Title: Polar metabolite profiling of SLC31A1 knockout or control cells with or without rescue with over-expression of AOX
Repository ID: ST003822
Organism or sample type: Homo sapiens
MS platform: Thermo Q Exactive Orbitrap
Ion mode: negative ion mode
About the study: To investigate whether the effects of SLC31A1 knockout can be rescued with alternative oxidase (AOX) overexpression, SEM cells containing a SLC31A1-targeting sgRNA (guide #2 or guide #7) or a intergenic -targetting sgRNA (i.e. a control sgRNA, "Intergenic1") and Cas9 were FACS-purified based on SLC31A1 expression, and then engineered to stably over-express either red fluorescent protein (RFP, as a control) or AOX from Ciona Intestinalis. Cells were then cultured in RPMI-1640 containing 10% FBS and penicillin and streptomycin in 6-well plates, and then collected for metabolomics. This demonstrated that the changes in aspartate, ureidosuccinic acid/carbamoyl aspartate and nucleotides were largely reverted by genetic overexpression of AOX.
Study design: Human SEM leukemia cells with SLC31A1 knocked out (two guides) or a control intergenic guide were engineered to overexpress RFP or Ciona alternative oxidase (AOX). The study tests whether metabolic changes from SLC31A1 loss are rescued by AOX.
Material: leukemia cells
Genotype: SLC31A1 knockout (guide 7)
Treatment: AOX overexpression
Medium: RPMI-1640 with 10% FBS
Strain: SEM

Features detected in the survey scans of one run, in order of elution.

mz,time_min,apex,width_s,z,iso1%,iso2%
149.036,2.32,3.5e5,21,-,-,-
133.041,2.32,1.4e5,11,-,-,-
107.062,2.32,1.0e5,8,-,-,-
483.024,2.32,9.9e4,18,-,-,-
136.054,2.32,9.9e4,11,-,-,-
306.967,2.32,7.8e4,39,-,-,-
872.606,2.32,7.5e4,6,-,-,-
110.991,2.32,7.0e4,6,-,-,-
381.982,2.34,3.0e5,15,-,-,-
182.987,2.34,1.4e5,11,-,-,-
135.045,2.34,7.6e4,24,-,-,-
868.578,2.34,7.4e4,8,-,-,-
225.981,2.34,6.9e4,8,-,-,-
121.030,2.37,3.7e5,63,-,-,-
93.035,2.37,2.2e5,36,-,-,-
149.042,2.37,1.6e5,20,-,-,-
185.119,2.37,7.5e4,14,-,-,-
178.984,2.39,4.3e5,21,-,-,-
123.011,2.39,2.0e5,6,-,-,-
151.001,2.39,1.5e5,17,-,-,-
462.045,2.39,1.1e5,11,-,-,-
219.969,2.39,8.0e4,18,-,-,-
205.160,2.39,7.4e4,9,-,-,-
223.986,2.42,1.2e6,57,-,-,-
195.004,2.42,6.7e5,72,-,-,-
148.988,2.42,3.6e5,5,-,-,-
149.000,2.42,3.0e5,15,-,-,-
178.929,2.42,1.7e5,20,-,-,-
148.946,2.42,1.7e5,20,-,-,-
121.998,2.42,8.5e4,12,-,-,-
192.067,2.44,1.5e5,20,-,-,-
120.995,2.44,1.0e5,12,-,-,-
146.025,2.44,1.0e5,26,-,-,-
413.943,2.44,8.3e4,15,-,-,-
123.010,2.47,2.1e5,6,-,-,-
130.017,2.47,1.1e5,8,-,-,-
262.941,2.47,7.2e4,9,-,-,-
171.013,2.47,6.9e4,15,-,-,-
126.905,2.47,6.9e4,14,-,-,-
126.012,2.50,6.9e5,17,-,-,-
261.937,2.50,6.5e5,17,-,-,-
149.994,2.50,4.0e5,68,-,-,-
148.988,2.50,3.9e5,18,-,-,-
179.056,2.50,2.8e5,8,-,-,-
149.043,2.50,1.7e5,24,-,-,-
151.001,2.50,1.4e5,14,-,-,-
223.980,2.50,1.1e5,61,-,-,-
151.040,2.50,1.1e5,29,-,-,-
100.986,2.50,7.8e4,6,-,-,-
159.066,2.50,7.6e4,17,-,-,-
121.983,2.52,2.4e5,65,-,-,-
128.009,2.52,2.1e5,17,-,-,-
221.022,2.52,1.9e5,3,-,-,-
310.003,2.52,1.1e5,9,-,-,-
131.071,2.52,9.1e4,14,-,-,-
147.067,2.52,8.8e4,9,-,-,-
149.000,2.55,3.0e5,8,-,-,-
142.999,2.55,8.8e4,29,-,-,-
121.997,2.55,7.0e4,14,-,-,-
114.056,2.55,6.9e4,17,-,-,-
173.082,2.55,6.8e4,15,-,-,-
83.014,2.57,6.5e5,35,-,-,-
468.954,2.57,6.0e5,37,-,-,-
364.062,2.57,1.9e5,25,-,-,-
209.003,2.57,9.1e4,17,-,-,-
172.958,2.57,8.3e4,9,-,-,-
470.950,2.57,7.6e4,29,-,-,-
171.067,2.60,1.2e5,33,-,-,-
166.015,2.60,1.0e5,81,-,-,-
714.928,2.60,9.3e4,18,-,-,-
165.993,2.62,3.1e5,50,-,-,-
120.995,2.62,1.1e5,6,-,-,-
84.009,2.62,1.1e5,29,-,-,-
163.077,2.62,9.2e4,20,-,-,-
789.554,2.62,9.0e4,12,-,-,-
484.928,2.62,8.4e4,30,-,-,-
85.004,2.62,7.7e4,17,-,-,-
213.186,2.62,7.0e4,24,-,-,-
100.986,2.62,6.8e4,12,-,-,-
91.022,2.65,5.6e5,121,-,-,-
178.999,2.65,3.0e5,9,-,-,-
149.000,2.65,2.9e5,6,-,-,-
157.087,2.65,1.3e5,30,-,-,-
109.041,2.65,1.3e5,18,-,-,-
224.987,2.65,1.3e5,20,-,-,-
469.957,2.65,1.2e5,32,-,-,-
136.041,2.65,1.0e5,77,-,-,-
348.978,2.65,1.0e5,6,-,-,-
147.987,2.65,9.6e4,18,-,-,-
173.009,2.65,9.6e4,18,-,-,-
425.004,2.65,9.6e4,8,-,-,-
500.921,2.65,9.2e4,38,-,-,-
751.554,2.65,9.2e4,11,-,-,-
225.041,2.65,9.1e4,7,-,-,-
166.985,2.67,2.1e5,67,-,-,-
174.997,2.67,1.6e5,43,-,-,-
144.030,2.67,1.1e5,15,-,-,-
87.045,2.67,1.0e5,62,-,-,-
183.103,2.67,8.3e4,9,-,-,-
196.007,2.67,8.0e4,20,-,-,-
